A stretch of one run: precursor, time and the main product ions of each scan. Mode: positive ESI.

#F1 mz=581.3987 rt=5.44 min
  119.059|365
  151.053|436
  157.079|462
  165.070|675
  171.096|342
  173.112|384
  183.097|370
  197.115|420
  203.125|482
  207.100|346
  207.120|371
  209.116|411
  221.117|355
  221.137|452
  263.165|352
  489.332|999
  490.336|366
  581.397|903

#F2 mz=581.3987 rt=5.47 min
  119.059|287
  121.075|410
  147.057|298
  151.053|329
  157.079|388
  165.070|715
  171.096|408
  183.096|347
  203.124|513
  207.100|356
  209.114|389
  221.118|375
  221.136|538
  235.132|297
  263.165|325
  489.333|999
  490.334|308
  581.397|794

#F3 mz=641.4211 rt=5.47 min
  119.060|239
  121.076|215
  145.078|201
  157.079|379
  159.094|313
  165.070|390
  171.096|259
  173.111|217
  197.115|249
  203.125|509
  207.120|243
  209.116|203
  215.126|338
  221.136|734
  223.132|207
  549.354|989
  550.359|483
  641.419|999

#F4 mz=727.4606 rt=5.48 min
  121.074|150
  149.074|200
  151.054|102
  157.081|110
  165.069|265
  203.123|115
  221.138|296
  223.129|117
  287.189|128
  301.169|256
  385.172|999
  386.173|220
  453.164|140
  547.345|165
  635.401|510
  636.399|222
  639.403|122
  727.457|631

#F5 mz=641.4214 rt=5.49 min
  119.060|223
  121.075|286
  149.074|221
  151.052|311
  157.079|422
  159.095|355
  165.070|536
  171.097|316
  183.098|253
  197.114|272
  203.125|385
  207.119|215
  211.130|207
  215.126|279
  221.137|751
  549.355|999
  550.361|360
  641.421|985

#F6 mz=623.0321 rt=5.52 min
  269.921|38
  289.932|52
  331.944|95
  351.952|75
  373.955|39
  393.965|209
  395.960|49
  413.971|112
  415.967|114
  455.983|160
  457.980|52
  475.990|215
  477.985|268
  478.983|41
  540.004|806
  541.006|90
  558.014|221
  623.031|999

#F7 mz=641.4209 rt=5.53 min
  119.061|201
  121.075|273
  149.073|224
  151.054|257
  157.079|242
  159.096|210
  165.068|421
  171.096|241
  197.114|209
  199.129|207
  203.125|427
  209.116|203
  215.126|366
  221.138|591
  225.149|204
  549.355|825
  550.361|415
  641.420|999

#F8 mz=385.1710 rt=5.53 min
  91.026|28
  95.056|27
  105.043|32
  185.010|24
  186.011|17
  188.900|19
  199.022|15
  207.014|21
  223.048|33
  225.029|104
  289.152|18
  299.050|65
  383.208|18
  385.169|999

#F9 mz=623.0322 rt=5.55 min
  269.922|42
  289.932|64
  331.944|97
  351.951|58
  353.947|41
  393.963|198
  395.959|50
  413.971|128
  415.966|145
  455.982|169
  457.980|59
  475.991|194
  477.985|346
  540.004|904
  541.007|85
  558.015|312
  621.393|39
  623.031|999

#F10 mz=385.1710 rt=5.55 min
  149.023|29
  151.003|29
  167.037|66
  185.006|25
  207.014|149
  223.046|209
  225.027|610
  227.005|49
  243.040|17
  265.006|34
  266.987|37
  268.960|18
  269.122|17
  281.040|52
  283.019|30
  284.995|25
  299.051|225
  385.170|999

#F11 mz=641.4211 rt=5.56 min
  119.060|237
  133.077|228
  145.078|268
  149.074|296
  151.052|286
  157.078|370
  159.095|205
  165.070|467
  171.095|317
  197.115|219
  199.132|183
  203.125|391
  215.125|258
  221.137|623
  223.132|232
  549.356|899
  550.361|301
  641.420|999

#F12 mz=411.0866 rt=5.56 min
  105.043|50
  107.057|26
  112.058|26
  173.106|25
  224.012|24
  226.027|37
  411.087|999

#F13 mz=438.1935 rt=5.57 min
  109.035|53
  160.060|74
  272.960|51
  276.989|70
  358.030|56
  377.191|54
  379.156|278
  380.160|80
  395.132|78
  397.166|254
  398.168|77
  406.175|97
  415.176|999
  416.180|279
  417.179|118
  433.186|671
  434.189|117
  435.173|81

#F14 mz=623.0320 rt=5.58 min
  289.930|65
  331.944|97
  351.949|63
  353.947|40
  393.964|197
  413.969|123
  415.967|115
  455.982|132
  457.975|38
  475.988|178
  477.986|324
  478.984|40
  540.004|840
  541.006|103
  558.014|268
  621.390|41
  623.031|999

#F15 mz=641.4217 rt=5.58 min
  119.060|287
  121.077|375
  149.074|251
  157.079|390
  159.094|295
  161.076|233
  165.070|575
  171.096|413
  189.107|238
  203.125|461
  207.118|256
  209.115|256
  215.124|298
  221.137|724
  223.130|237
  549.357|999
  550.356|359
  641.422|855

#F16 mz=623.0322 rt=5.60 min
  269.922|40
  289.931|56
  290.917|42
  291.926|44
  331.943|113
  351.951|78
  353.947|41
  393.964|197
  413.971|138
  415.966|113
  455.982|191
  457.980|66
  475.989|192
  477.985|326
  540.004|889
  541.006|94
  558.015|293
  623.032|999

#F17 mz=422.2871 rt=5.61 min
  137.998|592
  139.000|36
  139.993|30
  148.054|35
  156.011|999
  157.010|56
  220.923|21
  278.004|48
  287.164|22
  296.013|31
  379.152|111
  385.173|59
  397.168|141
  399.159|31
  404.279|56
  405.277|27
  415.178|411
  416.180|68

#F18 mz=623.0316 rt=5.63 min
  125.966|48
  269.923|47
  289.931|60
  290.914|41
  331.942|92
  351.950|71
  393.964|182
  413.971|128
  415.966|102
  455.983|169
  457.979|66
  475.990|182
  477.985|317
  478.979|41
  540.004|848
  541.007|85
  558.016|299
  623.032|999

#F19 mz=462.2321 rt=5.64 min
  133.077|69
  207.000|641
  207.999|112
  208.999|326
  278.195|985
  279.202|190
  379.155|294
  380.152|91
  397.164|450
  399.176|74
  415.175|999
  416.174|177
  433.186|662
  434.195|88
  435.184|72
  437.184|66
  451.202|146
  460.234|69

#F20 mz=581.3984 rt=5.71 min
  121.076|384
  145.078|427
  151.054|397
  157.079|739
  159.095|384
  165.070|860
  171.096|383
  183.098|500
  203.124|653
  207.119|470
  209.115|627
  221.135|675
  235.132|485
  247.133|373
  263.165|414
  489.332|999
  490.336|438
  581.398|838

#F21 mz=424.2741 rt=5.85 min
  147.096|55
  331.213|52
  355.207|56
  367.178|108
  382.226|180
  383.226|66
  421.260|52
  424.275|999

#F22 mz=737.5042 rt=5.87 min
  200.935|10
  220.923|10
  262.910|17
  279.049|11
  313.262|11
  532.807|10
  644.009|17
  698.354|15
  728.347|9
  734.405|15
  735.402|11
  735.538|10
  737.505|999

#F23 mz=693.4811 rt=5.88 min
  161.075|8
  221.113|10
  313.169|7
  616.423|21
  617.438|11
  691.425|9
  693.477|999

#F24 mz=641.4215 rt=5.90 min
  121.076|339
  143.062|328
  145.078|280
  151.053|260
  157.079|323
  159.093|256
  165.070|769
  171.096|345
  197.113|285
  203.125|462
  209.114|291
  215.127|309
  221.137|737
  225.147|267
  251.164|272
  549.354|760
  550.360|291
  641.420|999

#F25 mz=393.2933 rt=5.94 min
  100.998|35
  194.114|32
  259.901|34
  327.185|37
  349.303|34
  355.213|44
  375.282|152
  376.279|66
  393.291|999

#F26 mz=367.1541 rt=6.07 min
  81.040|168
  95.057|116
  105.043|182
  107.058|103
  121.075|116
  123.092|999
  124.095|80
  131.063|219
  133.076|149
  135.091|120
  145.079|432
  147.094|492
  159.095|140
  161.111|126
  163.091|84
  213.146|135
  257.212|102
  269.212|108

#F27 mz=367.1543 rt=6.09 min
  81.039|129
  93.040|102
  95.057|135
  105.043|200
  107.058|101
  119.059|147
  121.077|84
  123.092|999
  131.061|159
  133.077|273
  135.092|97
  145.078|456
  147.094|431
  157.080|110
  161.112|107
  173.111|89
  175.130|87
  269.214|98

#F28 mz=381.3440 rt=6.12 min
  81.039|293
  91.025|260
  95.057|279
  105.042|332
  107.060|296
  109.075|306
  119.059|253
  131.060|339
  133.077|490
  145.079|892
  146.081|233
  147.093|589
  157.079|332
  159.095|999
  161.111|241
  173.112|444
  185.113|275
  381.342|834

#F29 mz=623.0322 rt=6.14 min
  125.967|35
  289.932|70
  331.944|102
  333.941|35
  351.952|67
  353.948|34
  393.963|165
  413.970|124
  415.967|109
  455.982|154
  457.979|54
  475.989|179
  477.985|309
  540.004|791
  541.006|84
  547.358|168
  558.016|256
  623.032|999

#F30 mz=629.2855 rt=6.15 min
  547.359|645
  548.362|220
  549.365|32
  627.286|999
  629.285|975

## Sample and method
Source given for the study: Rivulariaceae
MS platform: maXis
Method: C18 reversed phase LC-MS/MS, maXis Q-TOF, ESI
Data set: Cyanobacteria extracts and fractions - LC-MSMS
